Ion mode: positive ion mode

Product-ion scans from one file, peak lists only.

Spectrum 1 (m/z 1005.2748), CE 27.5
119.019	15
143.019	15
155.019	11
161.029	20
163.039	55
173.029	21
185.029	39
197.029	14
203.040	12
215.040	12
221.029	58
227.040	10
239.040	19
245.029	12
245.051	100
257.051	13
263.040	40
263.062	12
279.035	16
281.050	52
299.062	15
321.045	21
339.056	16
363.055	12
365.073	19
381.066	22
383.081	13
407.082	11
437.092	12
465.088	19
483.097	14
501.107	11
527.123	11
545.135	27
627.140	44
663.160	53

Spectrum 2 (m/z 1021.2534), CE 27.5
98.976	17
116.986	19
128.986	10
134.996	11
146.996	14
158.996	12
161.012	9
170.996	12
177.007	14
189.007	21
201.007	34
219.017	36
237.006	20
237.028	15
243.018	13
255.017	41
261.028	52
269.033	7
273.028	58
279.040	30
291.039	9
297.027	30
311.043	6
315.039	9
321.051	9
355.033	12
373.044	9
381.044	6
399.057	9
481.085	10
499.076	7
517.086	6
543.102	6
561.112	87
643.117	30
679.138	100

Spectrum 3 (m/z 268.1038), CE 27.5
136.062	100
268.104	7

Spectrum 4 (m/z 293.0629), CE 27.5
156.000	3
161.030	9
203.821	3
293.063	100

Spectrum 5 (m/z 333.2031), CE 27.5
56.965	1
71.076	1
81.070	1
83.050	1
98.984	1
119.085	1
309.668	1
333.203	100

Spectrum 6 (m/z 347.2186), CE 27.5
57.071	1
70.878	1
347.219	100

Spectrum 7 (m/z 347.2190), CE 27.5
69.471	2
98.211	1
347.219	100

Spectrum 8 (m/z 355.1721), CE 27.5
71.050	1
91.058	1
107.086	1
182.154	1
203.053	1
210.149	1
355.172	100

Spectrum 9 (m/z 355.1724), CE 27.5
55.055	1
67.055	1
69.034	1
69.070	1
70.066	1
71.050	1
72.082	1
79.055	1
81.034	1
81.070	1
85.029	1
91.058	1
93.070	1
95.050	1
95.086	1
97.065	1
105.070	1
107.050	1
107.086	1
109.102	1
119.086	1
121.065	1
121.101	1
131.049	1
133.101	1
137.060	1
145.101	1
147.044	1
147.117	1
161.060	1
163.039	1
175.075	1
203.052	1
219.030	1
323.090	1
355.173	100

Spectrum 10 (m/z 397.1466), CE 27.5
70.066	1
71.050	1
85.029	1
86.097	1
100.113	1
107.049	1
123.044	1
139.039	1
147.044	1
337.113	1
397.147	100

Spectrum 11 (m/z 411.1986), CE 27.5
69.608	1
85.029	1
249.145	1
411.198	100

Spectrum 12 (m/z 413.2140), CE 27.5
70.414	1
99.081	1
203.053	1
413.214	100

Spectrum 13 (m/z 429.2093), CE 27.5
69.034	1
70.066	1
85.029	1
123.044	1
127.039	1
139.039	1
147.045	1
177.055	1
191.105	1
203.053	2
249.146	1
371.168	1
429.209	100

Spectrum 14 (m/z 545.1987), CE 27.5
85.029	1
86.097	1
309.094	1
383.146	1
545.199	100

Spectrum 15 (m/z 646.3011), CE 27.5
50.212	77
50.395	89
52.871	90
56.230	68
82.195	86
82.969	81
92.411	86
142.419	84
606.278	100

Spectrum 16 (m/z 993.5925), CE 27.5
71.074	2
86.097	25
98.984	2
104.107	2
125.000	17
184.073	100
500.313	2
518.324	25
519.327	1
